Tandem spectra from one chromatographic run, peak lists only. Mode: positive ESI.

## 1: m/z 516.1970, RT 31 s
140.0707|100.0, 268.1299|29.0, 157.0978|28.8, 453.1992|23.5, 112.0770|20.6, 85.0499|12.9, 240.1351|12.5, 498.2234|10.3, 70.0649|9.6, 371.9059|9.6, 249.1152|8.4, 351.1617|8.4, 172.0712|8.0, 334.1621|8.0

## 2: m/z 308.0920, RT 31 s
263.1079|100.0, 180.0639|68.4, 263.0962|51.9, 151.0477|28.4, 264.1062|20.8, 161.0723|14.6, 292.1101|12.5, 138.0217|11.2, 169.0594|10.0, 199.0389|10.0, 152.0321|9.8, 124.0446|9.3, 175.0263|9.3, 162.0510|9.3

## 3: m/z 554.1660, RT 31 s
425.1418|100.0, 167.1694|59.7, 308.1253|40.3, 537.2021|37.5, 255.1110|36.1, 318.0071|33.4, 511.1738|33.4, 377.1518|27.1, 388.1039|25.0, 195.0873|22.9, 258.1202|22.9, 260.1056|22.2, 143.0875|19.5, 228.0854|19.5

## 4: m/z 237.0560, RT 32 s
146.0602|100.0, 118.0668|47.4, 91.0571|23.0, 136.0751|18.9, 55.0219|18.1, 152.0772|17.6, 94.0647|16.7, 128.0464|16.5, 124.0484|14.9, 123.0517|14.4, 99.0117|13.5, 136.0686|12.7, 132.0562|12.6, 146.0277|11.8

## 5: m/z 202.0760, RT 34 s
142.0847|100.0, 100.0799|13.7, 100.0732|10.1, 157.0780|8.9, 130.0704|8.5, 114.9658|7.2, 107.0803|6.2, 114.0577|6.1, 130.0638|6.0, 143.0930|5.9, 84.0487|5.6, 82.0659|5.0, 143.0857|4.8, 138.9140|4.8

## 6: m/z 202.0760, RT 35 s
142.0875|100.0, 100.0742|19.5, 130.0690|16.2, 100.0798|13.9, 130.0626|12.4, 116.0589|12.2, 143.0890|12.2, 82.0726|11.2, 70.0717|9.4, 82.0661|8.7, 100.0858|8.2, 84.0511|6.8, 101.9534|6.3, 106.0652|6.3

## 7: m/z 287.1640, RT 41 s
84.0828|100.0, 127.1284|22.1, 84.0769|17.8, 226.0752|16.4, 70.0662|15.1, 185.1075|14.9, 127.1188|11.5, 152.1156|11.2, 168.1422|6.9, 172.0767|6.2, 227.1157|5.9, 167.1624|5.5, 210.0824|5.4, 181.0610|5.1

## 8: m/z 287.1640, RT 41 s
84.0809|100.0, 226.0718|54.8, 172.0783|33.3, 84.0858|28.0, 127.1342|26.2, 112.0397|18.9, 226.0825|17.8, 174.0622|16.4, 224.0283|16.4, 271.1476|16.4, 252.0641|12.7, 95.0480|11.8, 192.0430|11.3, 175.0663|11.0

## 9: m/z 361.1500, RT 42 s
211.0886|100.0, 271.1163|24.2, 267.0736|23.9, 145.0750|20.5, 205.0968|19.3, 199.0846|18.7, 150.0798|17.2, 210.1000|16.8, 253.1056|16.5, 241.1090|16.0, 253.1183|15.8, 289.1306|9.6, 284.0841|9.5, 224.0850|9.2

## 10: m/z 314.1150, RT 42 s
172.0726|100.0, 155.0468|45.9, 126.0578|40.2, 82.0705|35.6, 193.0952|32.8, 154.0576|30.2, 143.0501|27.2, 206.0973|24.3, 236.1049|24.0, 83.0555|22.6, 170.0865|21.8, 173.0930|21.2, 218.0925|20.8, 182.0875|20.1

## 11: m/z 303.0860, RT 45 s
201.0677|100.0, 176.0719|58.8, 194.0772|46.9, 155.0646|44.9, 185.0895|36.1, 84.0823|33.0, 148.0788|30.8, 214.0952|27.7, 194.0897|25.7, 185.1021|18.4, 130.0475|17.9, 114.0583|17.7, 155.0557|17.1, 196.1198|15.9

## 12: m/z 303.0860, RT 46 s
201.0743|100.0, 201.0649|80.7, 185.0911|54.7, 176.0719|45.4, 194.0839|44.3, 148.0755|30.9, 84.0828|26.1, 203.0836|24.0, 155.0600|20.7, 257.1257|20.0, 114.0520|18.8, 199.0475|16.2, 177.1081|14.7, 81.0387|13.9

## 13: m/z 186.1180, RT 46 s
84.0805|100.0, 68.0495|96.8, 138.1296|77.3, 110.0875|68.5, 140.1193|65.0, 85.9789|51.5, 93.0573|37.1, 112.0748|35.0, 138.1171|35.0, 95.0867|34.0, 85.0827|29.9, 70.0259|28.9, 70.0644|28.9, 122.0463|26.8

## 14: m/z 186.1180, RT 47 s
128.1113|100.0, 84.0865|74.9, 82.0688|71.8, 112.0777|49.8, 122.0997|39.6, 96.0871|32.2, 168.0727|26.4, 91.0583|24.9, 84.0824|24.6, 126.0580|24.4, 142.0938|24.4, 168.1377|23.0, 112.0846|21.0, 110.0828|20.5

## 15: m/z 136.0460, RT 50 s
91.0543|100.0, 107.0508|34.9, 65.0381|12.0, 106.0652|5.0

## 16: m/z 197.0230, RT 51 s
151.0514|100.0, 107.0620|40.6, 152.0742|29.8, 124.0608|25.5, 107.0562|20.4, 106.0524|19.0, 108.0598|19.0, 134.0605|19.0, 105.0457|16.9, 152.0998|14.7, 106.0627|14.4, 179.0446|14.1, 80.0476|13.2, 151.0284|11.0

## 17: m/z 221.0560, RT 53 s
130.0665|100.0, 132.0443|27.2, 158.0575|25.4, 117.0592|16.0, 132.0522|14.5, 91.0604|11.5, 176.0891|9.9, 119.0517|8.6, 88.0394|8.4, 132.0817|8.2, 124.0372|8.0, 157.0837|8.0, 70.0273|7.8, 175.0658|7.8

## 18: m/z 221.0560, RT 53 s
130.0652|100.0, 158.0630|67.6, 132.0423|61.8, 175.0878|30.8, 157.0777|24.4, 120.0947|22.2, 120.0737|18.9, 124.0485|17.2, 119.0461|15.8, 148.1239|15.8, 88.0418|15.0, 74.0265|13.9, 147.0559|13.1, 103.0557|12.5

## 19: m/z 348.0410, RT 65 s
136.0611|100.0, 136.0705|17.9, 242.0416|16.6, 192.9885|16.2, 217.0852|12.5, 164.9978|11.4, 122.0520|10.3, 171.0772|10.3, 172.0839|9.6, 133.0625|6.8, 269.9873|6.8, 285.1038|6.6, 186.1021|6.4, 123.0496|6.2

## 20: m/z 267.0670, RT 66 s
150.0534|100.0, 150.0625|71.0, 136.0574|26.3, 102.0247|23.9, 136.0647|16.3, 122.0588|11.8, 135.0887|11.8, 122.0942|11.3, 106.0663|10.7, 122.0385|9.9, 152.0312|9.9, 232.1358|9.6, 110.9839|9.1, 197.9989|8.5

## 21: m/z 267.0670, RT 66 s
150.0551|100.0, 136.0620|49.5, 119.0323|16.7, 164.0786|14.6, 94.0720|11.0, 122.0626|11.0, 169.0674|9.6, 148.0831|8.2, 148.0908|8.1, 111.0512|7.9, 207.1139|7.7, 106.0758|6.9, 162.0500|6.9, 251.1181|6.5

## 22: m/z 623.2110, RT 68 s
623.2146|100.0, 477.1825|34.2, 511.8270|21.2, 511.0432|19.7, 477.1642|18.3, 295.0779|15.9, 146.0700|14.4, 576.0121|14.4, 309.1313|14.0, 285.0044|13.5, 386.0969|13.5, 346.1125|13.0, 372.1430|13.0, 292.1244|12.0

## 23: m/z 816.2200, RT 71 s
343.0432|100.0, 472.1672|10.5, 344.0450|10.2, 515.0787|9.6, 344.0583|9.1, 412.9081|8.3, 383.1078|6.7, 627.9163|6.4, 719.0557|6.4, 671.2123|6.2, 344.0309|5.9, 344.0031|5.6, 360.0689|5.6, 593.8884|5.6

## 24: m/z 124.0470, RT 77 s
80.0471|100.0, 96.0822|98.9, 82.0691|96.5, 95.0751|89.4, 81.0587|64.7, 95.0592|51.8, 106.0639|51.8, 79.0584|38.8, 109.0584|35.3, 85.0547|31.8, 105.0621|29.4, 80.0534|25.9, 55.0570|24.7, 110.0551|24.7

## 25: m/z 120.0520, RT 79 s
77.0393|100.0, 103.0547|97.2, 91.0566|39.0, 104.0613|12.7, 91.0493|10.7, 104.0565|6.7, 102.0531|4.4

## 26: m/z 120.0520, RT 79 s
77.0397|100.0, 103.0559|83.2, 91.0552|41.4, 102.0442|4.7, 93.0747|4.5, 102.0496|4.2, 118.0661|4.1, 104.0564|4.0

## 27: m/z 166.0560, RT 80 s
103.0556|100.0, 120.0804|71.0, 120.0874|34.4, 91.0566|8.1, 77.0359|7.0, 93.0719|6.8, 77.0414|6.7, 121.0845|5.4, 122.0953|5.3

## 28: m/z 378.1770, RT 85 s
279.0963|100.0, 100.1104|23.6, 280.1088|21.3, 130.9920|16.9, 279.1093|15.0, 280.0966|13.0, 178.1148|12.1, 83.0858|11.5, 144.0196|11.5, 315.1440|11.5, 340.2265|10.2, 278.0416|9.9, 195.0848|8.0, 201.0459|7.8

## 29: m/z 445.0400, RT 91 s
252.9993|100.0, 101.1124|18.4, 168.0733|12.2, 354.0814|11.8, 305.0936|10.3, 161.0979|10.0, 219.0317|9.7, 270.9604|9.5, 254.0661|9.2, 162.0553|8.2, 427.0600|8.2, 100.1115|7.9, 168.0589|7.6, 350.9953|7.1

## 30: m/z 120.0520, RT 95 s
77.0398|100.0, 103.0539|80.7, 91.0534|17.6, 118.0651|7.8, 78.0425|7.1, 104.0626|6.1, 102.0459|5.6

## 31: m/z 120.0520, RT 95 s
103.0546|100.0, 77.0395|92.0, 91.0540|49.2, 102.0484|14.1, 104.0585|7.7, 91.0633|6.5, 78.0406|5.9, 93.0700|5.1, 118.0653|4.7

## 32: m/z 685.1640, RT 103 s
685.1652|100.0, 463.5401|35.2, 415.1106|27.7, 406.1138|25.6, 420.1086|24.6, 502.1175|24.6, 407.4347|22.4, 570.1517|21.3, 514.1329|20.3, 593.8925|20.3, 439.9594|19.2, 486.0596|19.2, 515.1804|19.2, 520.1178|19.2

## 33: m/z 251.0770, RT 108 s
149.0221|100.0, 149.0301|20.7, 193.0474|19.4, 193.0574|17.9, 101.1201|15.7, 207.1216|11.2, 132.0107|9.7, 192.1013|9.7, 192.9589|9.5, 208.1214|9.5, 206.1588|9.0, 83.0446|7.7, 120.0828|7.5, 139.0995|7.2

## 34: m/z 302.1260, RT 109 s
142.0853|100.0, 124.0477|21.3, 201.1295|15.4, 98.9724|12.3, 212.0646|12.3, 124.0373|12.1, 172.0781|11.4, 156.0713|10.2, 198.0591|10.2, 202.0486|10.2, 174.1326|9.9, 258.1328|9.9, 239.1206|9.3, 129.0613|8.3

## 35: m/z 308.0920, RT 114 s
263.1021|100.0, 180.0665|23.6, 151.0492|17.9, 162.0555|12.8, 291.0870|11.0, 180.0543|9.9, 70.0716|9.2, 211.0849|8.9, 135.0838|8.7, 291.1011|8.3, 181.0667|8.1, 137.0724|7.6, 167.0497|7.4, 176.0097|6.9

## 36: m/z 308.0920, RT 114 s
263.1048|100.0, 180.0644|65.4, 162.0548|35.6, 264.1024|11.5, 247.1083|11.4, 151.0516|10.8, 134.0699|9.5, 134.0566|9.3, 249.0904|7.9, 150.0974|7.7, 217.0695|7.4, 291.0993|6.9, 246.1327|6.8, 125.0659|6.7

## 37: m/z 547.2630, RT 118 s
262.1671|100.0, 244.1562|57.6, 296.0807|24.3, 259.9818|12.3, 175.0581|11.8, 201.1008|10.7, 204.0734|10.1, 245.1472|7.9, 254.1538|7.2, 420.9391|6.6, 129.1077|6.4, 432.1608|6.4, 434.1920|6.4, 485.1895|6.4

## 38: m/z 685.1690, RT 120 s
519.1370|100.0, 277.1170|47.3, 520.1376|43.3, 281.0757|38.6, 624.1110|35.4, 437.9717|29.1, 453.9700|26.0, 417.0126|22.8, 513.2477|22.8, 388.0865|22.1, 214.0653|20.5, 371.0909|19.7, 555.1160|19.7, 204.0856|18.9

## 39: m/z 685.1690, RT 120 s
519.1312|100.0, 478.0988|49.0, 535.1987|40.7, 470.1889|27.8, 520.1343|27.8, 496.1367|24.7, 533.1747|20.6, 478.0602|19.6, 441.4560|18.6, 593.1797|16.0, 393.1113|15.6, 405.0915|15.5, 321.0837|14.9, 226.1501|14.4

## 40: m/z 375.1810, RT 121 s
100.1154|100.0, 83.0850|38.9, 231.0208|18.6, 200.1431|16.7, 168.0605|15.0, 138.0582|14.9, 128.1122|13.7, 200.9945|12.4, 220.1132|11.2, 119.0210|11.0, 340.1833|9.4, 101.1134|8.9, 303.9799|8.5, 355.0309|8.2

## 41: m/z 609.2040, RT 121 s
324.0961|100.0, 324.1084|38.0, 324.1273|25.7, 532.0853|25.7, 373.1163|22.4, 283.1523|18.2, 595.0117|12.3, 340.0867|12.0, 151.0614|11.2, 380.0270|10.6, 364.1217|9.8, 379.0410|9.2, 399.1323|9.2, 428.0269|9.2

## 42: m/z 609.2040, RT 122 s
324.0972|100.0, 500.1136|15.1, 325.0989|11.3, 189.0636|9.8, 443.0466|9.8, 475.2351|8.7, 499.9843|8.3, 325.0831|7.6, 394.0658|7.6, 591.1882|7.6, 434.0502|7.2, 592.0992|7.0, 396.0854|6.6, 129.1049|5.9

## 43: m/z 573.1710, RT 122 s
298.0938|100.0, 355.0176|11.8, 273.0906|9.2, 555.1313|9.2, 136.0660|9.0, 278.1831|9.0, 208.0564|8.8, 200.0372|8.6, 253.0734|7.8, 295.1490|6.9, 458.9962|6.5, 155.9986|5.5, 171.0549|5.5, 173.0733|5.3

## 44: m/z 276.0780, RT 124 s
138.0557|100.0, 96.0460|23.8, 126.0560|19.2, 144.0677|16.5, 109.0293|6.5, 139.0588|5.2, 98.0584|5.1, 144.0793|4.3

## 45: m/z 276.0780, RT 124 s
138.0548|100.0, 96.0451|26.0, 144.0667|22.0, 126.0554|12.4, 139.0576|5.3, 84.0448|5.2, 109.0279|4.8

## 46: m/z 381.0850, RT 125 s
247.0567|100.0, 230.0308|30.5, 109.0693|14.4, 273.1207|14.4, 234.0831|13.8, 110.0737|13.4, 291.1273|13.2, 246.0999|12.2, 129.0632|9.4, 321.0864|8.8, 319.0755|8.6, 354.0661|8.4, 132.0681|7.6, 176.0521|6.6

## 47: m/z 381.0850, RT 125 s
247.0581|100.0, 230.0294|29.1, 175.0770|13.3, 96.0760|10.3, 183.0926|10.3, 180.1031|10.1, 262.1512|9.7, 292.0961|9.0, 248.0609|8.0, 219.0365|7.8, 229.1074|7.5, 137.0463|7.1, 172.0704|6.7, 219.0868|6.3

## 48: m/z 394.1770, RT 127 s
244.1522|100.0, 245.1589|36.3, 228.1725|34.1, 359.2489|21.7, 341.1949|20.2, 335.1180|19.5, 197.1367|18.7, 158.0286|17.2, 251.0611|16.9, 358.2438|16.1, 183.9909|15.7, 224.1333|15.7, 234.0929|15.7, 377.1971|15.4

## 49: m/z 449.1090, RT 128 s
346.1043|100.0, 255.0806|69.0, 267.0802|31.7, 243.0814|24.5, 185.0672|22.9, 221.0698|21.1, 329.1188|20.0, 256.0878|17.9, 77.0418|15.7, 290.1132|15.2, 145.0817|14.9, 347.1138|14.6, 212.0895|14.6, 285.0939|14.4

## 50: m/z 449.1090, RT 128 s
346.1042|100.0, 255.0703|41.4, 255.0810|32.7, 267.0722|30.6, 229.1191|27.1, 141.1118|24.7, 256.0791|24.6, 268.0864|20.9, 290.1017|16.6, 328.1120|16.2, 234.0714|14.6, 328.0999|13.9, 115.0466|13.6, 285.0825|13.6

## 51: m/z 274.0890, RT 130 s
215.0819|100.0, 159.0897|29.5, 171.0930|27.6, 216.0852|19.0, 159.0978|14.4, 136.0845|13.0, 187.0816|11.9, 171.1081|11.9, 145.0797|10.6, 169.0811|9.3, 97.0361|8.5, 255.1631|8.0, 216.9973|7.9, 84.0848|7.4

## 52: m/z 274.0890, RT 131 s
215.0845|100.0, 215.0756|41.4, 159.0963|35.8, 187.0888|18.8, 171.0909|15.3, 216.0876|12.6, 159.0853|11.5, 169.0743|11.4, 99.0646|7.6, 170.0917|7.6, 195.0993|6.9, 228.0868|6.5, 110.0622|5.9, 184.0780|5.5

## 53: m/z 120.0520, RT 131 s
77.0385|100.0, 103.0545|84.4, 91.0600|37.7, 91.0532|36.3, 77.0441|35.5, 93.0628|16.3, 103.0663|15.7, 93.0740|14.6, 118.0680|14.1, 104.0528|9.1, 81.0535|7.7, 79.0383|7.4, 92.0647|6.9, 102.0496|6.6

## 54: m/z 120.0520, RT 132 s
77.0413|100.0, 91.0545|39.7, 77.0366|35.5, 103.0542|22.1, 102.0469|17.2, 103.0622|16.6, 104.0609|11.5, 103.0487|10.1, 118.0625|9.5, 78.0410|7.1, 93.0582|6.0, 117.0580|4.9, 79.0556|4.3, 103.1262|4.1

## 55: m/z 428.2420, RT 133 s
410.2692|100.0, 392.2530|52.0, 411.2381|23.6, 355.1498|18.8, 233.0992|12.8, 264.1513|11.8, 340.1854|11.2, 274.0118|11.0, 307.0828|11.0, 170.0950|10.7, 377.1348|10.7, 201.1247|10.2, 341.2761|9.9, 169.1120|9.4

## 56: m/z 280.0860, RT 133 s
120.0806|100.0, 202.0490|64.4, 234.1122|50.2, 201.0487|44.1, 130.0668|42.2, 156.0824|33.8, 132.0783|33.0, 120.0908|32.7, 136.0692|17.6, 103.0531|16.0, 201.0609|14.4, 136.0607|13.9, 163.0882|13.7, 204.1154|13.3

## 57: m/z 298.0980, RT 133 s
120.0823|100.0, 234.1135|88.7, 130.0635|25.4, 132.0778|20.7, 131.0597|19.8, 130.0727|13.9, 132.0852|11.5, 174.0901|11.1, 91.0567|10.4, 115.0394|9.2, 238.1853|8.8, 121.0849|8.5, 262.1071|8.2, 135.0910|7.6

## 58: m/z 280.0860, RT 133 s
120.0815|100.0, 202.0504|61.1, 201.0466|41.9, 234.1117|41.8, 120.0882|35.3, 91.0559|31.6, 136.0615|22.3, 144.0819|21.2, 131.0580|15.9, 234.1285|12.4, 162.0440|11.5, 105.0778|10.8, 132.0794|10.8, 130.0622|10.3

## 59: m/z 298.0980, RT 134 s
120.0823|100.0, 234.1129|85.5, 144.0829|30.0, 262.1104|28.5, 132.0824|26.8, 216.1029|24.2, 91.0571|20.6, 130.0622|19.1, 103.0611|12.8, 156.0862|12.6, 91.0515|11.9, 162.0990|10.1, 156.0759|9.4, 103.0540|9.3

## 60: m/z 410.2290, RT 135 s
392.2534|100.0, 295.0902|56.7, 249.0992|36.4, 393.2494|30.7, 392.2796|22.7, 374.2395|16.7, 136.0813|14.0, 139.0844|14.0, 217.1068|12.9, 223.0997|12.9, 275.1695|12.4, 341.2646|12.4, 199.1711|12.2, 349.1308|11.0

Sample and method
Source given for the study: cover crops
Preparation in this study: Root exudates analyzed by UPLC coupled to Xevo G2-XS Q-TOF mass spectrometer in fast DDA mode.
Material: root exudate
Study: CoverCrop RootExudates LCMS/MS DDA
Repository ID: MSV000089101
